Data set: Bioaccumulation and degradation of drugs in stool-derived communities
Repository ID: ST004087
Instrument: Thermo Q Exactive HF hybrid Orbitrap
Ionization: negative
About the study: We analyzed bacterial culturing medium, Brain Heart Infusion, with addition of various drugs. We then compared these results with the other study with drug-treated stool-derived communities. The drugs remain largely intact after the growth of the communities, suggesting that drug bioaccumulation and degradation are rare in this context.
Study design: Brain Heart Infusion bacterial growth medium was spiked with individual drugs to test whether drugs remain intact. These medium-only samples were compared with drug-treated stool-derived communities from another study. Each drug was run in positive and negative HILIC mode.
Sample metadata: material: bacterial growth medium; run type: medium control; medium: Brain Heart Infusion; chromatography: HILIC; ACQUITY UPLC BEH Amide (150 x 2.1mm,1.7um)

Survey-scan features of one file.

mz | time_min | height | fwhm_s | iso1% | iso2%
285.909 | 3.25 | 1.4e5 | 12 | - | -
386.842 | 3.28 | 1.5e5 | 32 | - | -
197.889 | 3.28 | 2.7e5 | 20 | - | -
199.887 | 3.28 | 1.0e5 | 19 | - | -
224.909 | 3.31 | 1.2e5 | 20 | - | -
116.928 | 3.34 | 6.0e5 | 7 | - | -
89.024 | 3.35 | 1.0e6 | 8 | - | -
112.963 | 3.35 | 2.4e5 | 3 | - | -
75.008 | 3.35 | 3.1e5 | 6 | - | -
178.977 | 3.35 | 2.5e5 | 11 | - | -
68.995 | 3.36 | 1.4e6 | 14 | - | -
180.973 | 3.36 | 9.9e5 | 13 | - | -
230.956 | 3.36 | 3.1e5 | 11 | - | -
152.978 | 3.36 | 2.2e5 | 9 | - | -
96.969 | 3.37 | 1.3e6 | 2 | - | -
243.931 | 3.37 | 1.0e5 | 7 | - | -
154.974 | 3.38 | 3.6e5 | 11 | - | -
206.972 | 3.38 | 2.2e5 | 12 | - | -
256.955 | 3.38 | 1.6e5 | 11 | - | -
96.969 | 3.39 | 1.2e6 | 1 | - | -
289.937 | 3.39 | 5.6e5 | 16 | 6 | -
204.956 | 3.39 | 1.2e5 | 11 | - | -
89.024 | 3.39 | 1.1e6 | 5 | - | -
116.928 | 3.39 | 6.5e5 | 1 | - | -
78.958 | 3.40 | 1.3e5 | 19 | - | -
389.862 | 3.40 | 9.7e4 | 14 | - | -
113.008 | 3.40 | 1.7e5 | 4 | - | -
68.995 | 3.41 | 1.4e6 | 5 | - | -
132.867 | 3.41 | 4.2e5 | 9 | - | -
116.928 | 3.42 | 7.7e5 | 1 | - | -
348.859 | 3.43 | 1.0e5 | 25 | - | -
265.877 | 3.43 | 9.4e4 | 30 | - | -
136.862 | 3.44 | 1.3e5 | 39 | - | -
132.867 | 3.45 | 4.1e5 | 2 | - | -
96.969 | 3.47 | 1.2e6 | 3 | - | -
116.928 | 3.47 | 1.0e6 | 3 | - | -
89.024 | 3.47 | 1.0e6 | 6 | - | -
225.897 | 3.47 | 1.4e5 | 25 | - | -
214.880 | 3.48 | 2.4e5 | 30 | - | -
96.969 | 3.49 | 1.1e6 | 3 | - | -
134.864 | 3.49 | 3.1e5 | 39 | - | -
113.008 | 3.49 | 2.4e5 | 2 | - | -
113.006 | 3.51 | 2.5e5 | 3 | - | -
137.024 | 3.52 | 1.1e5 | 8 | - | -
132.867 | 3.54 | 4.3e5 | 4 | - | -
116.928 | 3.55 | 1.3e6 | 8 | - | -
121.029 | 3.56 | 5.3e5 | 47 | - | -
146.938 | 3.57 | 1.5e6 | 4 | - | -
89.024 | 3.57 | 9.3e5 | 5 | - | -
116.928 | 3.63 | 1.3e6 | 3 | - | -
258.916 | 3.63 | 3.9e5 | 38 | - | -
96.959 | 3.63 | 3.2e5 | 9 | - | -
146.938 | 3.63 | 1.4e6 | 3 | - | -
96.969 | 3.63 | 1.0e6 | 3 | - | -
264.882 | 3.64 | 1.4e5 | 38 | - | -
187.861 | 3.65 | 5.1e5 | 28 | - | -
226.978 | 3.65 | 1.6e5 | 23 | - | -
326.904 | 3.65 | 1.5e5 | 22 | - | -
137.024 | 3.65 | 1.0e5 | 10 | - | -
89.024 | 3.66 | 8.7e5 | 3 | - | -
132.867 | 3.66 | 3.9e5 | 4 | - | -
162.838 | 3.66 | 3.9e5 | 22 | - | -
164.836 | 3.66 | 1.3e5 | 21 | - | -
160.841 | 3.67 | 4.1e5 | 23 | - | -
189.858 | 3.67 | 3.2e5 | 27 | - | -
115.920 | 3.70 | 2.7e5 | 15 | - | -
113.007 | 3.70 | 2.5e5 | 4 | - | -
96.959 | 3.71 | 3.3e5 | 3 | - | -
89.024 | 3.72 | 7.7e5 | 1 | - | -
164.956 | 3.72 | 2.1e5 | 23 | - | -
140.985 | 3.72 | 9.9e4 | 4 | - | -
89.024 | 3.73 | 8.2e5 | 4 | - | -
102.956 | 3.73 | 1.0e5 | 13 | - | -
115.920 | 3.74 | 3.5e5 | 2 | - | -
146.965 | 3.74 | 5.2e5 | 21 | - | -
197.963 | 3.74 | 4.8e5 | 20 | - | -
240.911 | 3.74 | 1.9e5 | 20 | - | -
192.023 | 3.74 | 1.3e5 | 29 | - | -
248.960 | 3.75 | 1.8e5 | 18 | - | -
140.985 | 3.75 | 9.7e4 | 2 | - | -
112.962 | 3.76 | 1.8e5 | 6 | - | -
113.007 | 3.77 | 2.5e5 | 3 | - | -
140.985 | 3.77 | 9.9e4 | 2 | - | -
299.919 | 3.78 | 2.0e5 | 14 | - | -
129.975 | 3.78 | 1.3e5 | 19 | - | -
100.933 | 3.78 | 5.2e5 | 5 | - | -
173.926 | 3.79 | 3.2e5 | 23 | - | -
115.920 | 3.79 | 6.5e5 | 3 | - | -
117.928 | 3.79 | 2.4e5 | 10 | - | -
